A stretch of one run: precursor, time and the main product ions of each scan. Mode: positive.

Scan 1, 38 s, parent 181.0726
peak_mz: 97.962 125.035 131.001 137.058 138.066 147.043 157.082 157.975 159.958 162.092 163.023 170.056 177.981 181.074
rel_int: 9.4 9.7 6.4 14.6 16.4 10.3 10.0 12.8 13.7 7.3 9.1 7.6 9.7 100.0

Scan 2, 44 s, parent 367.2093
peak_mz: 171.123 203.132 209.142 214.110 231.055 234.074 247.036 274.022 285.192 290.986 339.220 349.208 364.237 365.138
rel_int: 4.5 4.7 4.7 4.6 3.9 4.5 4.5 5.4 5.4 5.3 5.6 10.9 4.9 100.0

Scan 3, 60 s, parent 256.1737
peak_mz: 89.061 98.984 107.067 121.066 133.088 144.956 167.143 172.953 183.969 197.016 220.211 222.138 225.071 239.145
rel_int: 10.7 9.7 12.7 8.0 11.0 8.0 11.0 26.4 9.0 8.7 9.4 12.4 11.0 100.0

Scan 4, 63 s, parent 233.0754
peak_mz: 100.992 105.043 147.117 158.972 159.015 182.962 187.015 189.177 197.010 198.009 209.051 215.026 218.075 233.077
rel_int: 8.1 11.2 7.8 8.9 7.2 11.2 9.5 8.4 7.5 6.3 8.4 9.8 8.1 100.0

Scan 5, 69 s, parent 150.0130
peak_mz: 96.052 96.068 105.035 105.958 120.079 132.002 134.099 150.015
rel_int: 13.1 13.1 100.0 10.7 23.8 15.5 11.3 49.4

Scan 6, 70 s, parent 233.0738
peak_mz: 105.034 162.005 170.967 190.965 191.063 201.060 209.068 210.055 215.024 218.064 228.962
rel_int: 68.8 47.9 35.4 62.5 47.9 58.4 50.0 66.7 89.6 100.0 85.4

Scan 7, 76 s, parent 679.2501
peak_mz: 149.062 337.106 338.071 338.107 357.006 365.088 365.133 366.144 367.294 432.969 443.195 460.110 637.562 641.507
rel_int: 2.6 50.5 4.1 10.0 2.4 2.9 100.0 8.3 2.2 3.1 4.2 2.4 3.8 2.4

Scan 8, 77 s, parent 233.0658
peak_mz: 105.031 106.036 111.046 141.053 167.091 176.941 177.072 193.015 198.151 207.053 209.068 210.969 215.018 216.006
rel_int: 100.0 18.8 24.0 39.6 28.1 22.9 30.2 21.9 18.8 19.8 61.5 22.9 30.2 18.8

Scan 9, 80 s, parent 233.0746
peak_mz: 154.040 155.070 171.053 176.047 187.022 188.080 190.935 196.998 197.155 200.008 213.920 218.069 233.078
rel_int: 12.9 6.4 8.3 15.6 9.2 9.5 5.8 7.1 4.9 7.4 6.1 7.7 100.0

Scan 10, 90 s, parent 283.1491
peak_mz: 97.099 105.028 145.051 167.022 169.007 184.038 185.155 196.965 206.091 223.057 239.052 266.249 269.064 283.152
rel_int: 7.9 9.5 8.6 8.9 7.9 8.6 11.2 12.5 8.2 7.9 9.2 7.9 9.9 100.0

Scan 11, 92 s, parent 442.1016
peak_mz: 123.042 139.040 167.071 178.047 179.071 206.927 219.009 233.078 291.086 371.082 373.044 389.093 401.093 415.249
rel_int: 62.2 91.9 72.9 86.5 70.3 67.6 62.2 100.0 78.4 70.3 70.3 59.5 59.5 72.9

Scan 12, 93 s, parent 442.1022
peak_mz: 140.034 161.026 207.030 213.054 230.067 233.080 234.085 242.037 260.042 278.986 292.091 345.161 347.039 389.094
rel_int: 97.1 88.6 77.1 74.3 100.0 88.6 85.7 77.1 65.7 77.1 94.3 88.6 97.1 88.6

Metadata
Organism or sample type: Homo sapiens
Mass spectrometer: maXis
Study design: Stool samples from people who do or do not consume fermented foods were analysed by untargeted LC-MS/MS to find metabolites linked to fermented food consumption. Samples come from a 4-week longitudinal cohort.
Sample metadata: material: feces
Study: Danone fermentation study
